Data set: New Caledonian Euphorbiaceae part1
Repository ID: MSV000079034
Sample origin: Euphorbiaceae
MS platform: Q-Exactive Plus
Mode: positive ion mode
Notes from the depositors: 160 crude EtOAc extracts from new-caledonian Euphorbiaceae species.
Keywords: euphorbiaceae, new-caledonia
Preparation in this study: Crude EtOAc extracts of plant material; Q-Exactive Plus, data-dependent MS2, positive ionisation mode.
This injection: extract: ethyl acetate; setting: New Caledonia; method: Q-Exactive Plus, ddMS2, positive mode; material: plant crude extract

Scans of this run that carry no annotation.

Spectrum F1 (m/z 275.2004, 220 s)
[133.101, 100]; [275.200, 84]; [105.070, 75]; [119.086, 74]; [147.117, 61]; [81.070, 46]; [91.055, 45]; [93.070, 34];
[107.086, 32]; [95.086, 32]

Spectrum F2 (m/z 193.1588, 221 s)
[135.117, 100]; [107.086, 46]; [93.070, 45]; [133.101, 42]; [175.148, 39]; [193.159, 38]; [119.086, 31]; [105.070, 25];
[133.065, 24]; [95.086, 22]

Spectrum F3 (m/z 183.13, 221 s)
[136.120, 100]; [164.115, 87]; [183.128, 47]; [108.089, 37]; [122.105, 29]; [146.104, 23]; [96.089, 22]; [135.117, 18];
[107.086, 18]; [140.079, 16]

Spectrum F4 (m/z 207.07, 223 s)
[179.070, 100]; [161.060, 22]; [133.065, 14]; [121.101, 13]; [149.096, 8]; [165.128, 7]; [147.117, 6]; [180.074, 6];
[123.081, 6]; [161.133, 6]

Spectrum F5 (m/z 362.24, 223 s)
[181.122, 100]; [163.112, 20]; [182.126, 17]; [135.117, 11]; [107.086, 9]; [93.070, 6]; [121.102, 5]; [95.086, 5];
[81.071, 5]; [69.034, 5]

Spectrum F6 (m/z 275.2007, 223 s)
[133.101, 100]; [105.070, 99]; [119.086, 98]; [147.117, 78]; [275.201, 75]; [81.070, 67]; [91.055, 61]; [93.070, 58];
[95.086, 54]; [107.086, 47]

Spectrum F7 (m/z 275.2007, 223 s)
[133.101, 100]; [105.070, 96]; [275.201, 93]; [119.086, 88]; [147.117, 70]; [81.070, 50]; [91.055, 49]; [95.086, 45];
[93.070, 40]; [107.086, 39]

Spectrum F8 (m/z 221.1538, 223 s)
[93.070, 100]; [119.086, 38]; [121.101, 32]; [79.055, 31]; [161.133, 31]; [107.086, 29]; [91.055, 23]; [221.154, 21];
[67.055, 20]; [175.148, 19]

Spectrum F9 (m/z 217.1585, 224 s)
[217.159, 100]; [117.070, 64]; [131.086, 63]; [199.148, 46]; [143.085, 39]; [91.055, 33]; [157.101, 32]; [119.086, 32];
[133.101, 28]; [129.070, 27]

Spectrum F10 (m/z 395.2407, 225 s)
[395.239, 100]; [98.097, 28]; [311.117, 13]; [182.154, 4]; [333.239, 3]; [377.229, 2]; [114.091, 2]; [95.086, 2];
[133.101, 2]; [93.070, 1]

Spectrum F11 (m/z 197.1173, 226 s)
[137.060, 100]; [125.060, 94]; [179.107, 79]; [197.117, 41]; [127.039, 41]; [107.086, 38]; [133.101, 36]; [135.117, 31];
[161.096, 30]; [151.112, 29]

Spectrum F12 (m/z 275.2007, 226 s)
[275.200, 100]; [133.101, 96]; [147.117, 92]; [105.070, 91]; [119.086, 87]; [91.055, 50]; [81.070, 43]; [95.086, 39];
[107.086, 39]; [93.070, 37]

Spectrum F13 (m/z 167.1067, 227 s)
[149.096, 100]; [121.101, 57]; [167.106, 54]; [125.060, 44]; [107.086, 41]; [93.070, 36]; [131.086, 20]; [81.070, 14];
[79.055, 13]; [107.049, 11]

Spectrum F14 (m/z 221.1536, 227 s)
[93.070, 100]; [119.086, 39]; [107.086, 35]; [121.101, 33]; [161.133, 33]; [79.055, 32]; [95.086, 28]; [81.070, 26];
[203.179, 21]; [67.055, 21]

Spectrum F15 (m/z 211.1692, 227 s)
[107.086, 100]; [71.050, 52]; [135.117, 38]; [105.070, 36]; [175.148, 25]; [133.101, 19]; [119.085, 17]; [81.070, 16];
[95.086, 16]; [151.111, 15]

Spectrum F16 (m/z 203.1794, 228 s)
[203.179, 100]; [147.117, 70]; [95.086, 66]; [107.086, 38]; [109.101, 38]; [119.086, 36]; [133.101, 36]; [105.070, 31];
[81.070, 28]; [161.132, 23]

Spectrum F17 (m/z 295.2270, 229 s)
[127.112, 100]; [107.086, 73]; [173.133, 58]; [95.086, 50]; [71.050, 43]; [191.143, 38]; [133.101, 38]; [81.070, 32];
[105.070, 23]; [93.070, 21]

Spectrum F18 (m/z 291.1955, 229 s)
[135.080, 100]; [119.086, 92]; [81.070, 90]; [109.065, 72]; [147.080, 70]; [107.086, 68]; [145.101, 66]; [93.070, 63];
[95.086, 61]; [79.055, 58]

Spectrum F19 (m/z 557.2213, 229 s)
[281.100, 100]; [195.063, 66]; [367.136, 38]; [299.110, 36]; [213.073, 29]; [385.147, 14]; [453.172, 8]; [471.183, 5];
[282.102, 5]; [557.219, 4]

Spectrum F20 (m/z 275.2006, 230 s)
[133.101, 100]; [105.070, 78]; [275.200, 73]; [119.086, 67]; [147.117, 65]; [91.055, 47]; [81.070, 38]; [107.086, 38];
[93.070, 31]; [145.101, 31]

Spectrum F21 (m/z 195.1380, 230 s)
[81.070, 100]; [135.117, 70]; [93.070, 69]; [95.086, 62]; [81.034, 59]; [67.055, 53]; [107.086, 47]; [133.101, 39];
[118.925, 37]; [79.055, 35]

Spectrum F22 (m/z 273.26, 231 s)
[95.086, 100]; [81.070, 92]; [135.117, 83]; [149.133, 81]; [121.101, 77]; [107.086, 69]; [109.101, 68]; [93.070, 59];
[69.070, 55]; [273.258, 48]

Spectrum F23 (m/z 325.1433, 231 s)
[133.065, 100]; [135.044, 96]; [163.075, 86]; [137.060, 77]; [131.049, 56]; [161.060, 47]; [151.075, 22]; [149.060, 20];
[145.065, 18]; [121.065, 15]

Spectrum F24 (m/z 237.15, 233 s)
[179.107, 100]; [83.086, 59]; [107.086, 37]; [111.044, 33]; [109.102, 33]; [195.138, 30]; [177.128, 29]; [149.133, 28];
[159.117, 28]; [95.086, 26]

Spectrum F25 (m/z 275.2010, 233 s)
[133.101, 100]; [275.201, 92]; [119.086, 84]; [105.070, 80]; [147.117, 67]; [91.055, 49]; [81.070, 43]; [107.086, 37];
[95.086, 34]; [93.070, 34]

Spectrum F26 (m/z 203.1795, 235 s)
[203.179, 100]; [147.117, 70]; [95.086, 61]; [119.086, 53]; [109.101, 47]; [133.101, 45]; [105.070, 36]; [107.086, 34];
[81.070, 32]; [161.132, 26]

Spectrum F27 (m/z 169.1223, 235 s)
[169.122, 100]; [113.060, 47]; [123.117, 30]; [69.070, 16]; [81.070, 15]; [151.112, 12]; [109.065, 11]; [95.050, 11];
[57.071, 10]; [99.044, 9]

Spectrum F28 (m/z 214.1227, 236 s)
[196.112, 100]; [214.122, 24]; [181.088, 22]; [156.081, 17]; [141.000, 14]; [158.060, 11]; [186.128, 9]; [197.116, 9];
[172.112, 7]; [95.050, 7]

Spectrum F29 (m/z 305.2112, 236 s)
[123.081, 100]; [269.190, 46]; [159.117, 42]; [107.086, 42]; [95.086, 40]; [81.070, 39]; [245.047, 37]; [287.201, 37];
[133.101, 34]; [109.101, 32]

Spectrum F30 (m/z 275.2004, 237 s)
[133.101, 100]; [105.070, 93]; [119.086, 85]; [147.117, 78]; [275.200, 76]; [91.055, 51]; [81.070, 51]; [93.070, 45];
[107.086, 41]; [95.086, 41]

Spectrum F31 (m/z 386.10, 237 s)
[231.960, 100]; [245.976, 18]; [294.012, 14]; [200.942, 12]; [259.991, 12]; [322.044, 11]; [109.101, 10]; [386.096, 10];
[308.028, 10]; [368.085, 7]

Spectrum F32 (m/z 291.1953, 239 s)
[135.081, 100]; [81.070, 78]; [57.034, 68]; [119.086, 58]; [109.065, 57]; [145.101, 55]; [131.086, 54]; [95.086, 48];
[79.055, 47]; [107.086, 44]

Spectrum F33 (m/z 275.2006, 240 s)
[133.101, 100]; [275.200, 87]; [105.070, 82]; [119.086, 78]; [147.117, 70]; [91.055, 48]; [81.070, 40]; [107.086, 34];
[93.070, 34]; [95.086, 31]

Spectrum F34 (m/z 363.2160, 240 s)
[57.034, 100]; [67.055, 56]; [79.055, 51]; [55.055, 45]; [107.086, 43]; [135.080, 43]; [97.102, 38]; [81.070, 37];
[289.180, 32]; [159.080, 31]

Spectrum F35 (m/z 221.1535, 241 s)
[161.132, 100]; [119.086, 41]; [93.070, 39]; [107.086, 37]; [203.143, 30]; [221.154, 29]; [105.070, 28]; [81.070, 28];
[133.101, 27]; [95.086, 25]

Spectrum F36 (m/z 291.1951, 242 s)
[135.080, 100]; [119.086, 66]; [81.070, 49]; [147.080, 47]; [109.065, 47]; [79.055, 40]; [145.101, 40]; [107.086, 39];
[105.070, 37]; [55.055, 34]

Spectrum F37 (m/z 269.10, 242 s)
[250.086, 100]; [107.049, 95]; [222.091, 48]; [134.060, 38]; [135.044, 36]; [251.089, 30]; [95.049, 17]; [106.065, 15];
[132.044, 13]; [223.094, 11]

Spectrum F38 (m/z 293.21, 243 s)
[133.065, 100]; [161.060, 78]; [81.070, 73]; [131.049, 56]; [95.086, 49]; [107.086, 48]; [93.070, 47]; [119.086, 47];
[105.070, 47]; [135.081, 47]

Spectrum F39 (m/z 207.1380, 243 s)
[93.070, 100]; [147.117, 67]; [79.055, 29]; [91.055, 24]; [171.117, 21]; [207.138, 21]; [105.070, 20]; [107.086, 16];
[67.055, 16]; [119.086, 16]

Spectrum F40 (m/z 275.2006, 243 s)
[133.101, 100]; [105.070, 88]; [119.086, 84]; [275.200, 82]; [147.117, 74]; [91.055, 53]; [81.070, 44]; [95.086, 36];
[93.070, 34]; [145.101, 33]

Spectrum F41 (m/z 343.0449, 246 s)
[343.045, 100]; [328.021, 96]; [313.034, 59]; [285.039, 17]; [329.025, 8]; [312.998, 7]; [327.013, 7]; [312.026, 5];
[314.037, 4]; [240.232, 4]

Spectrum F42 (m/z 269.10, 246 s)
[250.086, 100]; [107.049, 88]; [222.091, 45]; [134.060, 36]; [135.044, 36]; [251.089, 30]; [95.050, 18]; [132.044, 14];
[106.065, 14]; [223.095, 12]

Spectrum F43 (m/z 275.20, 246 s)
[275.200, 100]; [133.101, 72]; [119.086, 69]; [105.070, 68]; [147.117, 65]; [91.055, 35]; [95.086, 30]; [81.070, 30];
[161.132, 29]; [107.086, 27]

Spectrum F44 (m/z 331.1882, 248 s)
[300.086, 100]; [301.090, 91]; [331.188, 40]; [315.109, 12]; [60.045, 6]; [316.114, 6]; [81.070, 5]; [109.065, 5];
[107.085, 5]; [225.127, 4]

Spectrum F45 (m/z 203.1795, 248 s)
[203.179, 100]; [95.086, 58]; [147.117, 46]; [109.101, 39]; [107.086, 33]; [133.101, 24]; [81.070, 20]; [105.070, 20];
[121.101, 20]; [119.086, 19]

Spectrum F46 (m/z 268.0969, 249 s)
[250.086, 100]; [107.049, 77]; [222.091, 38]; [134.060, 35]; [135.044, 31]; [268.097, 16]; [95.050, 15]; [106.065, 12];
[132.044, 10]; [251.090, 9]

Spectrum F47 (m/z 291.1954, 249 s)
[119.086, 100]; [81.070, 95]; [147.080, 89]; [131.086, 62]; [93.070, 61]; [107.086, 60]; [145.101, 56]; [135.080, 56];
[55.055, 56]; [97.101, 55]

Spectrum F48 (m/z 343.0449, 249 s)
[343.045, 100]; [328.021, 93]; [313.034, 59]; [285.039, 18]; [167.070, 13]; [240.232, 9]; [329.025, 7]; [189.091, 7];
[137.060, 7]; [327.014, 6]

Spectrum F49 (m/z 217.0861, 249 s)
[187.075, 100]; [157.065, 58]; [217.086, 48]; [129.070, 43]; [199.075, 37]; [141.070, 28]; [131.086, 26]; [159.080, 24];
[169.065, 23]; [173.060, 10]

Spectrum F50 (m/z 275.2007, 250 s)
[133.101, 100]; [275.200, 90]; [105.070, 88]; [119.086, 85]; [147.117, 71]; [91.055, 47]; [81.070, 44]; [107.086, 37];
[93.070, 32]; [145.101, 30]

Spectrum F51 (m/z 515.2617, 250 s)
[201.073, 100]; [355.188, 53]; [293.187, 49]; [311.198, 43]; [515.259, 24]; [337.177, 7]; [471.272, 6]; [356.191, 5];
[312.202, 4]; [294.192, 4]

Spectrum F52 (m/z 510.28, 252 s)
[136.076, 100]; [72.081, 81]; [120.081, 79]; [219.149, 55]; [283.144, 32]; [171.149, 25]; [235.144, 19]; [220.152, 15];
[247.144, 14]; [137.079, 12]

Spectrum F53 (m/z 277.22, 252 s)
[137.060, 100]; [81.070, 15]; [111.044, 11]; [109.065, 6]; [93.070, 6]; [95.086, 6]; [135.117, 5]; [121.101, 5];
[107.086, 5]; [161.096, 5]

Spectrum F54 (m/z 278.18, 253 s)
[137.060, 100]; [81.070, 16]; [138.063, 15]; [111.044, 12]; [109.065, 7]; [93.070, 7]; [95.086, 6]; [107.086, 6];
[121.101, 5]; [67.055, 5]

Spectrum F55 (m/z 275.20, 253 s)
[275.200, 100]; [133.101, 94]; [105.070, 90]; [119.086, 86]; [147.117, 86]; [91.055, 50]; [81.070, 50]; [95.086, 37];
[107.086, 36]; [93.070, 36]

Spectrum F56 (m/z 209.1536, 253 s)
[133.101, 100]; [107.086, 78]; [95.086, 69]; [151.112, 53]; [173.132, 40]; [69.034, 36]; [81.070, 35]; [131.085, 31];
[93.070, 29]; [149.132, 29]

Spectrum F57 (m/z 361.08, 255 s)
[345.056, 100]; [329.061, 58]; [346.058, 30]; [361.082, 25]; [330.032, 19]; [314.038, 16]; [330.065, 13]; [344.050, 13];
[300.059, 7]; [331.034, 7]

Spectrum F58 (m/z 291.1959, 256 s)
[135.081, 100]; [81.071, 73]; [57.034, 62]; [131.086, 59]; [119.086, 58]; [109.065, 56]; [93.071, 55]; [145.102, 55];
[107.086, 53]; [105.070, 53]

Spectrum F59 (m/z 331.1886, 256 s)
[331.188, 100]; [81.071, 36]; [93.071, 33]; [137.060, 33]; [107.086, 29]; [95.086, 28]; [133.101, 27]; [121.102, 26];
[135.117, 24]; [159.117, 23]

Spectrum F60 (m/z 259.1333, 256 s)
[231.138, 100]; [165.091, 98]; [189.091, 96]; [241.123, 96]; [215.107, 92]; [259.133, 88]; [217.123, 84]; [203.107, 55];
[226.099, 53]; [213.128, 48]

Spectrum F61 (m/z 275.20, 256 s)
[133.101, 100]; [275.200, 96]; [105.070, 82]; [119.086, 79]; [147.117, 69]; [81.070, 49]; [91.055, 48]; [93.070, 36];
[95.086, 33]; [107.086, 31]

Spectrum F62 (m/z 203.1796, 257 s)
[203.180, 100]; [147.117, 73]; [95.086, 56]; [109.102, 40]; [133.101, 37]; [119.086, 33]; [107.086, 32]; [81.070, 31];
[105.070, 29]; [121.101, 28]

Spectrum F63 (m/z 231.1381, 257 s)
[231.138, 100]; [216.115, 66]; [189.091, 65]; [93.070, 56]; [185.133, 45]; [203.107, 43]; [202.099, 34]; [189.127, 30];
[175.112, 28]; [203.143, 27]

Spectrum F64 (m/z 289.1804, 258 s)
[289.180, 100]; [159.081, 31]; [57.034, 27]; [119.086, 17]; [135.081, 16]; [271.170, 15]; [67.055, 12]; [147.081, 11];
[79.055, 11]; [81.070, 11]

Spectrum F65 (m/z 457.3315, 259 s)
[205.159, 100]; [187.148, 87]; [133.101, 60]; [177.164, 50]; [147.117, 40]; [119.086, 38]; [175.148, 38]; [121.102, 36];
[107.086, 35]; [173.133, 35]

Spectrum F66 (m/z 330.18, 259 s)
[316.058, 100]; [330.175, 27]; [315.110, 12]; [299.055, 12]; [288.064, 10]; [300.086, 10]; [167.034, 5]; [159.117, 4];
[271.131, 4]; [119.086, 3]

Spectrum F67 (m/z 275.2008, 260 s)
[133.101, 100]; [275.201, 89]; [147.117, 81]; [105.070, 77]; [119.086, 70]; [91.055, 48]; [81.071, 44]; [145.101, 36];
[93.070, 34]; [95.086, 34]

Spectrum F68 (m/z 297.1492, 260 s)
[171.081, 100]; [185.096, 21]; [211.112, 15]; [172.084, 6]; [199.112, 5]; [183.081, 5]; [197.096, 4]; [213.127, 4];
[225.127, 3]; [57.071, 3]

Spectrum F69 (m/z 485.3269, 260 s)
[175.149, 100]; [119.086, 94]; [187.149, 87]; [161.134, 71]; [105.071, 69]; [95.086, 66]; [121.102, 59]; [107.086, 59];
[145.102, 56]; [133.102, 49]

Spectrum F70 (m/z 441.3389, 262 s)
[147.117, 100]; [107.086, 86]; [199.149, 54]; [133.102, 48]; [173.133, 46]; [95.086, 44]; [119.086, 43]; [121.102, 43];
[159.117, 41]; [93.071, 39]

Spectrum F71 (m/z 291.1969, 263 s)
[109.102, 100]; [135.081, 17]; [107.086, 16]; [81.071, 16]; [67.055, 15]; [131.086, 15]; [119.086, 14]; [95.086, 14];
[97.102, 13]; [147.081, 13]

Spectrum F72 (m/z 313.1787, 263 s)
[107.050, 100]; [207.066, 76]; [313.179, 20]; [64.014, 12]; [208.069, 5]; [95.086, 5]; [81.071, 4]; [197.097, 4];
[105.071, 4]; [121.101, 4]

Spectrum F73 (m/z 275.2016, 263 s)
[275.201, 100]; [133.102, 90]; [147.117, 90]; [119.086, 86]; [105.070, 84]; [91.055, 43]; [81.071, 42]; [95.086, 41];
[159.117, 40]; [107.086, 37]

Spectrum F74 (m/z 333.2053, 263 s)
[333.204, 100]; [95.086, 18]; [81.070, 17]; [107.086, 16]; [121.102, 14]; [119.086, 14]; [93.070, 13]; [149.058, 11];
[133.102, 11]; [109.066, 11]

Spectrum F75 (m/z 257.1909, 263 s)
[121.102, 100]; [257.191, 92]; [145.102, 62]; [173.133, 60]; [199.149, 58]; [159.117, 48]; [157.102, 43]; [185.133, 37];
[171.117, 33]; [183.117, 32]

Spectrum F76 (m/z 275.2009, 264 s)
[133.101, 100]; [119.086, 95]; [147.117, 90]; [173.133, 88]; [105.070, 83]; [275.201, 74]; [159.117, 69]; [107.086, 65];
[93.070, 57]; [121.101, 56]

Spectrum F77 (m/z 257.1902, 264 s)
[121.101, 100]; [257.190, 66]; [173.133, 57]; [199.148, 55]; [159.117, 41]; [157.101, 40]; [145.101, 37]; [119.086, 28];
[171.117, 25]; [95.086, 24]

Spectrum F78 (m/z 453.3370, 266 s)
[95.086, 100]; [121.101, 83]; [135.117, 68]; [107.086, 67]; [81.070, 65]; [137.133, 56]; [149.132, 55]; [109.101, 42];
[187.148, 39]; [133.101, 35]

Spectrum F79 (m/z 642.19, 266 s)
[105.034, 100]; [109.029, 31]; [127.039, 29]; [519.148, 28]; [209.042, 27]; [83.050, 19]; [97.029, 18]; [333.095, 17];
[331.079, 17]; [459.126, 14]

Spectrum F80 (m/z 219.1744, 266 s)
[219.174, 100]; [203.143, 25]; [159.117, 4]; [121.101, 3]; [161.132, 3]; [145.101, 3]; [201.164, 3]; [119.085, 2];
[131.086, 2]; [107.086, 2]

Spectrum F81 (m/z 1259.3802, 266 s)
[641.184, 100]; [519.148, 90]; [105.034, 36]; [459.126, 28]; [331.079, 25]; [209.042, 25]; [333.095, 20]; [581.163, 15];
[109.029, 14]; [642.187, 14]

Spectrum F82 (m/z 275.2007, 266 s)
[133.101, 100]; [275.200, 86]; [105.070, 78]; [119.086, 74]; [147.117, 72]; [107.086, 38]; [91.055, 36]; [159.117, 35];
[93.070, 34]; [173.132, 33]

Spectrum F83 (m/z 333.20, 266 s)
[105.034, 100]; [333.203, 76]; [110.060, 41]; [83.050, 34]; [111.044, 26]; [318.136, 12]; [107.086, 10]; [81.070, 9];
[128.071, 9]; [302.142, 9]

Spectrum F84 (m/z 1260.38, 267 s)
[641.184, 100]; [519.147, 96]; [105.034, 48]; [642.187, 46]; [209.042, 34]; [331.078, 31]; [459.126, 31]; [520.151, 29];
[333.094, 25]; [109.029, 19]

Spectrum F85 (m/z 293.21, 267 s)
[105.034, 100]; [83.050, 87]; [111.044, 42]; [107.086, 30]; [81.070, 27]; [109.101, 23]; [95.086, 21]; [95.049, 17];
[105.070, 16]; [93.070, 16]

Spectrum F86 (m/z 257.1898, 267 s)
[257.190, 100]; [145.101, 79]; [121.101, 67]; [159.117, 65]; [199.148, 56]; [173.132, 53]; [157.101, 53]; [171.116, 38];
[131.085, 38]; [239.179, 36]

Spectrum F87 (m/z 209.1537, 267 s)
[99.044, 100]; [133.101, 53]; [71.050, 48]; [93.070, 40]; [153.091, 39]; [107.086, 36]; [151.112, 35]; [81.070, 32];
[95.086, 29]; [209.153, 29]

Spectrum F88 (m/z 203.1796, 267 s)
[203.179, 100]; [147.117, 94]; [133.101, 53]; [95.086, 53]; [105.070, 48]; [119.086, 47]; [109.101, 42]; [161.132, 35];
[81.070, 34]; [107.086, 25]

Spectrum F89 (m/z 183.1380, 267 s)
[183.138, 100]; [109.065, 42]; [113.060, 26]; [127.075, 25]; [81.070, 19]; [57.071, 12]; [95.086, 12]; [85.065, 11];
[137.132, 10]; [69.070, 9]

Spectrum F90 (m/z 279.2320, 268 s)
[175.148, 100]; [121.101, 78]; [135.117, 73]; [81.070, 62]; [95.086, 61]; [119.086, 51]; [93.070, 46]; [109.101, 35];
[107.086, 34]; [71.050, 27]

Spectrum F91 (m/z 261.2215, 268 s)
[175.148, 100]; [121.101, 58]; [95.086, 39]; [119.086, 36]; [243.211, 30]; [147.117, 29]; [107.086, 29]; [93.070, 27];
[173.133, 27]; [159.117, 25]

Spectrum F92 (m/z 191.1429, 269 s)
[191.143, 100]; [107.086, 63]; [121.101, 59]; [109.101, 50]; [173.132, 46]; [133.101, 40]; [131.086, 37]; [71.050, 26];
[105.070, 24]; [147.117, 23]

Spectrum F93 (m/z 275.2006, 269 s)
[147.117, 100]; [133.101, 94]; [119.086, 92]; [275.200, 90]; [105.070, 89]; [93.070, 61]; [91.055, 53]; [81.070, 51];
[107.086, 50]; [95.086, 46]

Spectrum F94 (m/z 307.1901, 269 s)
[111.044, 100]; [83.050, 69]; [81.070, 22]; [57.034, 20]; [95.086, 18]; [93.070, 15]; [55.055, 15]; [67.055, 12];
[107.086, 12]; [119.085, 12]

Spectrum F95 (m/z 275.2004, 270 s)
[275.200, 100]; [133.101, 80]; [147.117, 80]; [119.086, 76]; [105.070, 66]; [91.055, 41]; [159.117, 36]; [145.101, 32];
[93.070, 31]; [95.086, 30]

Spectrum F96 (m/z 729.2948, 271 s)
[281.100, 100]; [367.137, 54]; [195.063, 52]; [453.173, 22]; [299.110, 20]; [385.147, 16]; [213.074, 15]; [539.212, 8];
[471.184, 8]; [282.103, 5]

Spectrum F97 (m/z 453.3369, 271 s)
[201.164, 100]; [189.164, 84]; [119.086, 70]; [95.086, 61]; [107.086, 59]; [187.148, 58]; [159.117, 54]; [121.101, 51];
[133.101, 45]; [145.101, 42]

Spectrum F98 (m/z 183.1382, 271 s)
[183.138, 100]; [109.065, 47]; [113.060, 26]; [127.075, 25]; [81.070, 20]; [95.086, 13]; [113.964, 13]; [57.071, 12];
[85.065, 11]; [69.070, 10]

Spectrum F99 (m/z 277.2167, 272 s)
[93.070, 100]; [107.086, 80]; [121.101, 79]; [135.117, 63]; [81.070, 59]; [79.055, 53]; [95.086, 52]; [149.132, 41];
[67.055, 39]; [277.217, 33]

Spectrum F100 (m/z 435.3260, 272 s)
[201.164, 100]; [119.086, 79]; [159.117, 73]; [95.086, 67]; [107.086, 67]; [213.164, 64]; [109.101, 62]; [389.321, 61];
[175.148, 60]; [133.101, 59]
